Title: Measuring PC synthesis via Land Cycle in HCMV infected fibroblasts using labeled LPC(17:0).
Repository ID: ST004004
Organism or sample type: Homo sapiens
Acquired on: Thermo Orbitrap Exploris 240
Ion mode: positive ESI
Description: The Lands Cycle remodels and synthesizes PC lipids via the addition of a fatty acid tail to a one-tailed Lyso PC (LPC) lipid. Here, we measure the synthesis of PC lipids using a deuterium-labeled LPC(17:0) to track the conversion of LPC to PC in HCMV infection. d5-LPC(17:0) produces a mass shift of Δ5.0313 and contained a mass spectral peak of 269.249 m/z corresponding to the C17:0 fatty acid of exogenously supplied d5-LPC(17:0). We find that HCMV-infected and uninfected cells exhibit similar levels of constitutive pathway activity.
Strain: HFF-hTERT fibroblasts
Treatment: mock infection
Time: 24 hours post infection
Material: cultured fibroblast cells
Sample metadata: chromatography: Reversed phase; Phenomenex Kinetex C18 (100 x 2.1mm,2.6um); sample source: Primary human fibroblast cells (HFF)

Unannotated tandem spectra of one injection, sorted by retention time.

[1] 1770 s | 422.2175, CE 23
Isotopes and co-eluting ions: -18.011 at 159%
strong (>30%): 71.878 182.215 409.675 140.832 147.007 378.334 128.958

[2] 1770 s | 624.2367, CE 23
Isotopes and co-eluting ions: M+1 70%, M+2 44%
strong (>30%): 389.277 165.201 361.436 268.999 288.147 88.978

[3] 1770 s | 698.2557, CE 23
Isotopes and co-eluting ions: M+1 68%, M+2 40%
strong (>30%): 221.085 369.121 308.317 239.095 470.046 494.395 466.877 471.017 106.004 304.097

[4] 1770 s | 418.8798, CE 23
strong (>30%): 65.045 170.028 277.213 126.973 273.282 135.038 52.048 58.047 218.915

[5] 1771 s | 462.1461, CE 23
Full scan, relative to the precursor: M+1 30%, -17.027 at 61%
strong (>30%): 246.660 301.242 176.046 55.818 163.889 50.098

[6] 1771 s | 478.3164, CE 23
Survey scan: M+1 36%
strong (>30%): 367.052 189.156 317.024 59.022 436.209 128.860 405.399 165.186

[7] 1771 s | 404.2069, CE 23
strong (>30%): 113.032 388.754 88.978 132.853 371.315 184.955 283.064 139.162 149.954 53.903

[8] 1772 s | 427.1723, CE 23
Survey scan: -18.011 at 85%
strong (>30%): 427.173
medium (5-30%): 59.502 80.099 53.215 96.747 249.077 58.838 144.768 161.446 143.348

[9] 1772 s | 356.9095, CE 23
strong (>30%): 337.937 345.992 130.866 229.818 79.114 100.101 306.255 99.905 101.978 302.099

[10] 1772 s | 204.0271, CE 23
strong (>30%): 204.027
medium (5-30%): 202.066 61.897 66.098 99.884 47.924

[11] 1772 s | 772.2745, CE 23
strong (>30%): 80.948 596.372 295.104 352.249 417.780 558.250

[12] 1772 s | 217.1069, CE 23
strong (>30%): 217.107
medium (5-30%): 197.877 150.964 51.008 135.986

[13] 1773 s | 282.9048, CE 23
strong (>30%): 71.213 71.342 81.683 59.157 94.372 56.112 175.339

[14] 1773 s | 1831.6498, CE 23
strong (>30%): 554.603 1756.598 996.751 1193.405 826.481 238.475 215.300 153.669 158.085 281.078

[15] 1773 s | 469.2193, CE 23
strong (>30%): 469.221 334.228
medium (5-30%): 285.765 128.964 69.894 53.995

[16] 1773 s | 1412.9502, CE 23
strong (>30%): 792.143 367.823 1362.903 271.735 1115.272 1148.369 470.011 250.272 238.163 218.132

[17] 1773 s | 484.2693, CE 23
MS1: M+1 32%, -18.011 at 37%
strong (>30%): 484.275 202.089 365.927 371.759 109.036 52.033

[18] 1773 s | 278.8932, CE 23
strong (>30%): 76.893 160.083 123.160 127.164

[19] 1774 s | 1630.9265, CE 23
strong (>30%): 199.782 405.628 805.668 249.246 207.978 330.292 224.094 169.568 313.524 209.234

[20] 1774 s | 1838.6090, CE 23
strong (>30%): 244.012 1752.970 571.100 747.947 176.148 355.765

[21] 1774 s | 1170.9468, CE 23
strong (>30%): 386.318 239.966 719.459 544.074 741.827 206.809 510.734 395.221 556.598 202.067

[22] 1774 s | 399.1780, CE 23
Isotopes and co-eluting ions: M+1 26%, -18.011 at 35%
strong (>30%): 399.178
weak (<5%): 361.704 250.245 97.988 259.082

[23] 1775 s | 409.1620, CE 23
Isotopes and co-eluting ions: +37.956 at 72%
strong (>30%): 409.163
medium (5-30%): 405.139 400.079 139.972 168.973 313.376

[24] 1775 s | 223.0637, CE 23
strong (>30%): 223.064
medium (5-30%): 202.066 184.104 113.019

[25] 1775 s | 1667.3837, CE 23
strong (>30%): 202.089 186.879 1402.592 1521.892 887.575 244.401 600.540 302.721 1053.191 214.994

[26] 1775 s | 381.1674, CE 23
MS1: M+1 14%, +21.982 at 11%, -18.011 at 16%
strong (>30%): 381.167
medium (5-30%): 63.997 119.059 173.123 233.744 370.890 78.025 183.884

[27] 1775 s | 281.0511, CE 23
strong (>30%): 281.052 57.018 58.001 131.855 254.221

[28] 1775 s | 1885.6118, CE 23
strong (>30%): 1098.722 1638.203 537.590 216.867 151.837 165.416 593.393 194.510 442.879 991.130

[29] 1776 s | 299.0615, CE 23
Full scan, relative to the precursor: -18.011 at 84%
strong (>30%): 179.222 76.061 63.004 283.897 299.060

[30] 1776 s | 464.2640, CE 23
strong (>30%): 388.075 50.016 51.021 322.356 253.060

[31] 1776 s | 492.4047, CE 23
strong (>30%): 127.032 339.328 212.004 280.217 319.322

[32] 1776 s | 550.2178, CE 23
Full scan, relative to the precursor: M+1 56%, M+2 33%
strong (>30%): 521.109 199.234 214.051 302.673 343.134 131.035

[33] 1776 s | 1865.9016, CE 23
strong (>30%): 1590.102 916.233 542.786 205.744 1162.631 1770.141 1286.923 551.145 313.958 445.889

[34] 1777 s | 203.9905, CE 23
strong (>30%): 203.991
medium (5-30%): 88.978 55.050

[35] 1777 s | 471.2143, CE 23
strong (>30%): 471.214 141.927 95.272 106.751 121.348 292.879 61.765 161.689

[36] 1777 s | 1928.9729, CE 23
strong (>30%): 1516.668 1861.283 703.509 794.627 747.425 1188.770 184.606 368.819 175.873 152.565

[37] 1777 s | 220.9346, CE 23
strong (>30%): 90.977
medium (5-30%): 64.090 68.007 116.108 119.932 208.233 55.918

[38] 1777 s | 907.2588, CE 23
strong (>30%): 429.090 269.512 889.736 372.303 136.729 131.409

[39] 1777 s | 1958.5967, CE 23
strong (>30%): 1247.362 740.640 479.540 339.885 408.230 1507.705 382.477 715.592 1469.846 236.628

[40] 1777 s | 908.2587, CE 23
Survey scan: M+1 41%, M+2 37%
strong (>30%): 430.095 256.484 481.996 385.599 182.409 143.934

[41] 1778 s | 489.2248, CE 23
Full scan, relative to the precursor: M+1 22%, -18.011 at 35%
strong (>30%): 489.225
medium (5-30%): 202.066 54.039 153.102 146.091 132.084 142.014 352.997 472.129 82.113

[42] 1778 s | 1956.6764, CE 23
strong (>30%): 167.272 1870.179 1693.220 527.443 1056.232 1869.042 532.581 412.141 535.976 183.258

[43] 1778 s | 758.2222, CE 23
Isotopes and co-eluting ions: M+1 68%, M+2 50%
strong (>30%): 299.062 429.088 503.108 355.070 415.037 359.029 281.051
medium (5-30%): 221.085 239.095 167.056

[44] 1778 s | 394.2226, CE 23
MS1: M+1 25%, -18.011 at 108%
strong (>30%): 68.938 316.738 80.058

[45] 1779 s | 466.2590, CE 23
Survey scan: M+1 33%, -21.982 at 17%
strong (>30%): 50.920 130.097 188.945 195.987 136.002 356.325 420.905 449.965 108.022

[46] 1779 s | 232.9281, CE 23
strong (>30%): 88.978 163.123 62.081

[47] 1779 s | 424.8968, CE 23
strong (>30%): 57.086 54.924 102.955

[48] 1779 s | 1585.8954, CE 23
strong (>30%): 385.699 683.757 462.086 722.704 577.535 154.474

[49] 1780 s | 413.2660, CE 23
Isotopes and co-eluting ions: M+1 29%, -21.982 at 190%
strong (>30%): 413.265
medium (5-30%): 97.979 369.739 243.040 65.965 104.924 190.990

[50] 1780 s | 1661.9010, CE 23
strong (>30%): 416.741 1286.632 203.525 343.185 153.762 249.159

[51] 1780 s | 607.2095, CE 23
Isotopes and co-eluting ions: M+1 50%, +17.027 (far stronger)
strong (>30%): 70.082 136.473 545.845 287.588 96.453 341.159 165.625 147.384

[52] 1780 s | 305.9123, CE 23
strong (>30%): 80.085 114.140 265.848 260.941 161.110 115.877

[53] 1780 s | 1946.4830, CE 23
strong (>30%): 881.782 226.667 250.578 187.484 985.807 220.727 260.947 988.249 450.164

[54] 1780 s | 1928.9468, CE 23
strong (>30%): 231.209 820.986 268.770 274.391 720.458 491.797 306.756 515.908 351.766 222.255

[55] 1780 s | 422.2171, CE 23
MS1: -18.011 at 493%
strong (>30%): 78.989 111.055 337.836 95.125 301.042 119.013 408.876 83.931 129.058 88.113

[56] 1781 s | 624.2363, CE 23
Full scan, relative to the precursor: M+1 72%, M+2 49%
strong (>30%): 295.103 520.576 376.822 235.921 221.042 85.864

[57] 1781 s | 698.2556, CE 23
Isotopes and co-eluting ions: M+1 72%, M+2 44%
strong (>30%): 295.103 221.085 139.132 369.122 176.863 117.052 399.132 609.210 422.520

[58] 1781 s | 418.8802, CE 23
strong (>30%): 136.150 322.053 224.040 101.047 124.020 332.131 246.910

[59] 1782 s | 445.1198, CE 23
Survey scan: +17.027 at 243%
strong (>30%): 359.029 202.065 110.987 349.813 190.787

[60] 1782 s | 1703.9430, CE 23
strong (>30%): 202.089 150.177 465.464 1053.663 248.859

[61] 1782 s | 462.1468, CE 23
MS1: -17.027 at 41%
strong (>30%): 75.279 166.325 52.923 51.004 98.686 265.422 282.140 71.350

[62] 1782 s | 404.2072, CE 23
strong (>30%): 74.886 205.821 309.677 325.919 222.825

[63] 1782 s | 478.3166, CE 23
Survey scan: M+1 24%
strong (>30%): 104.444 55.198 132.271 56.142 65.062 130.120 220.804

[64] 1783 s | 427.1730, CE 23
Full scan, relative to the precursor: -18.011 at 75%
strong (>30%): 427.172
medium (5-30%): 88.002 170.905 335.862

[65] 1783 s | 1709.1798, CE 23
strong (>30%): 1002.360 413.583 763.086 164.032 994.233 914.470 177.267 472.598 186.761 160.061

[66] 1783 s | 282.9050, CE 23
strong (>30%): 97.252 63.183 86.540 77.624 196.748 125.087 88.316 70.095 57.624 140.917

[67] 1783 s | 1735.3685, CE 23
strong (>30%): 338.785 680.719 201.807 281.651 1356.659 1099.544

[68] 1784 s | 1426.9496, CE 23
strong (>30%): 589.012 639.083 251.989 492.912 249.010 234.974

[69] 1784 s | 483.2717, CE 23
strong (>30%): 133.140 225.703 243.588 55.118 147.404 162.302 138.087 97.885 57.727 79.788

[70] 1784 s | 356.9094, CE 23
strong (>30%): 287.008 181.087 100.104 216.140 86.966 351.757

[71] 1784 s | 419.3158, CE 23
strong (>30%): 350.893 413.086 184.933 134.838 164.038 331.655 84.967 133.157

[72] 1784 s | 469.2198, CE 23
strong (>30%): 469.220 54.056 162.013 176.042 56.056 170.215

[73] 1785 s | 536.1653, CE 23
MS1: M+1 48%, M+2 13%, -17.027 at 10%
strong (>30%): 299.063 281.052 503.109 415.036 269.273 502.689
medium (5-30%): 460.393

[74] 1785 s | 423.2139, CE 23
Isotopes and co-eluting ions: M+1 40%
strong (>30%): 423.214
medium (5-30%): 52.925 211.949 289.771 116.860 353.331 182.980 340.396

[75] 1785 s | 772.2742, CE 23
strong (>30%): 221.085 270.184 541.045 738.742 248.221 81.872 685.629 88.978 661.704 107.967

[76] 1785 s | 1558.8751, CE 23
strong (>30%): 1424.439 712.749 323.347 843.293 157.395

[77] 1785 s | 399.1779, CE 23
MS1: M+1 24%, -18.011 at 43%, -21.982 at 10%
strong (>30%): 399.178
weak (<5%): 179.890 101.937 336.071

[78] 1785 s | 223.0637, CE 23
strong (>30%): 223.064
medium (5-30%): 124.501 158.562 85.552 121.183 65.812 71.263 80.717

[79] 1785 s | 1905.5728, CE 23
strong (>30%): 688.229 184.544 1786.055 854.088 367.471 675.744 688.134 458.494 211.939 245.156

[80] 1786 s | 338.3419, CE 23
strong (>30%): 338.342 287.495
medium (5-30%): 269.042 68.339 277.471 74.161 284.794 125.346 62.370 136.325

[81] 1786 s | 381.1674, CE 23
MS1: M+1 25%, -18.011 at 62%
strong (>30%): 381.167
medium (5-30%): 366.823 70.992 139.874 90.861

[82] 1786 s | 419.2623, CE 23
strong (>30%): 202.066 81.905 282.906 87.994 52.918 60.886 233.234 217.016 271.729 257.296

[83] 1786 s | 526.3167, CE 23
strong (>30%): 342.276 194.131 512.625 62.924 519.463 304.113 258.295 115.077 154.131

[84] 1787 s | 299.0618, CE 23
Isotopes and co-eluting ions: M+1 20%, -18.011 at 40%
strong (>30%): 172.153 114.904 51.026

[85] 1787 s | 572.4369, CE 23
strong (>30%): 242.808 304.282 507.230 326.297 332.990

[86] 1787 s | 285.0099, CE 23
strong (>30%): 51.062 157.825 186.781 127.008 197.939

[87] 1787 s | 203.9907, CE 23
strong (>30%): 203.991
medium (5-30%): 88.978 73.015

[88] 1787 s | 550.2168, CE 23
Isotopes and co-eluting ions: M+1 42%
strong (>30%): 510.355 368.117 84.067 206.774 213.981

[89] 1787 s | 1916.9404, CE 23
strong (>30%): 1176.762 734.539 414.873 547.000 1505.760 160.519 150.401 1116.553 203.071

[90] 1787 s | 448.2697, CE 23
strong (>30%): 101.948 329.827 231.869 394.406 394.838 273.234 271.826

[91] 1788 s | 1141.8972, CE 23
strong (>30%): 202.089 531.325 147.968 279.839 277.158 795.201 622.216 254.060 870.269 319.786

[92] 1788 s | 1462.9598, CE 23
strong (>30%): 422.892 1179.470 960.076 945.364 309.968 1187.074 1127.875

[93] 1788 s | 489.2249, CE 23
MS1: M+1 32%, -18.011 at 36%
strong (>30%): 489.226
medium (5-30%): 418.996 371.446 224.246 430.394 92.932 88.978 232.139 445.545 451.539

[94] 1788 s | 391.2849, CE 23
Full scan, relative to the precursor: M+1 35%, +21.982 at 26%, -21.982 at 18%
strong (>30%): 296.257 145.041 290.151 149.133 243.729 196.790 353.156 137.156

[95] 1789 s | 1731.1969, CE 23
strong (>30%): 647.947 882.670 844.226 1079.258 1453.971 1424.352 1324.320 241.024

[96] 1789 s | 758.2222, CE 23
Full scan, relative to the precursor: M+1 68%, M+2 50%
strong (>30%): 299.062 503.108 429.089 415.037 355.070 359.029
medium (5-30%): 281.051 239.095 221.085 225.043

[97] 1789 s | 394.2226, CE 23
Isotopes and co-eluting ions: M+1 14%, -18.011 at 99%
strong (>30%): 60.993 78.062 358.707 64.915 291.080 220.881 85.098

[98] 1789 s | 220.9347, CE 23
strong (>30%): 90.977
medium (5-30%): 86.019 135.099

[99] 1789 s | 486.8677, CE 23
strong (>30%): 87.940 364.559 63.102 67.753 73.904 60.242 166.261 382.090 64.108 132.602

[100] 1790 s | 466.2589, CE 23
strong (>30%): 72.916 57.018 68.914 135.131 282.345 86.933

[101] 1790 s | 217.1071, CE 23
strong (>30%): 217.108
medium (5-30%): 209.087 125.866 77.026

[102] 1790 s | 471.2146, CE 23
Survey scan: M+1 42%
strong (>30%): 471.216 202.089
medium (5-30%): 286.839 211.102 75.067 333.079 167.999 65.964 166.814

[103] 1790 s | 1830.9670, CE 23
strong (>30%): 748.048 1340.792 471.471 1222.680 535.822 374.470 303.961 247.429 543.723 1026.579

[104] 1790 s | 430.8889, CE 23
strong (>30%): 361.026 343.015 233.054 91.913 170.026 393.402 332.688 70.943 351.319 79.024

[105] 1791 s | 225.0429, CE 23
strong (>30%): 225.043 202.066 154.844 204.150

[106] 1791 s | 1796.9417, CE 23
strong (>30%): 1556.807 437.059 1423.093 419.636 164.450 1668.838 592.984 613.080 526.589 507.470

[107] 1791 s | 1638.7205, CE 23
strong (>30%): 202.089 202.066 1189.395 1311.728 526.833 446.126 488.555 203.335 1003.133 241.327

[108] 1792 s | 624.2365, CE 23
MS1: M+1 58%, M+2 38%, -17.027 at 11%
strong (>30%): 295.103 135.109 584.910 299.334 615.624

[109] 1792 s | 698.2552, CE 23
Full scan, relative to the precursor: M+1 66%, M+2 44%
strong (>30%): 239.095 295.104 369.122 202.089 221.085 430.025 670.234 387.437 400.374

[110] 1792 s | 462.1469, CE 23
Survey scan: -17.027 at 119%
strong (>30%): 96.961 118.858 147.854 227.421 143.549 55.662 115.418 51.193 61.755 150.248

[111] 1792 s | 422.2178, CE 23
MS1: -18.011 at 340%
strong (>30%): 88.978 158.854 265.335 74.994 122.040 144.103 351.734 409.920 140.065 395.706

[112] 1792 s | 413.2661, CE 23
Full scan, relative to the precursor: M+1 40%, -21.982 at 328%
strong (>30%): 413.266
medium (5-30%): 93.912 169.076 354.031 57.035 60.058 321.783

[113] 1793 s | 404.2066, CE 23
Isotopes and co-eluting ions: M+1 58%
strong (>30%): 202.066 396.016 68.482 54.362 122.797 173.241 229.858 94.201 101.597 137.335

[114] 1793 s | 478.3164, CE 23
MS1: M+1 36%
strong (>30%): 84.894 52.958 157.119 62.067

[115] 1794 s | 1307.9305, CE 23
strong (>30%): 222.163 734.006 404.841 249.218

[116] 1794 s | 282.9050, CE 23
strong (>30%): 61.954 101.986 60.932

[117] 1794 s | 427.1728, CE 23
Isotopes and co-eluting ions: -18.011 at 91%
strong (>30%): 427.172
medium (5-30%): 81.887 86.928 208.902

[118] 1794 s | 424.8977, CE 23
strong (>30%): 384.231 206.060 130.907 92.957 80.901
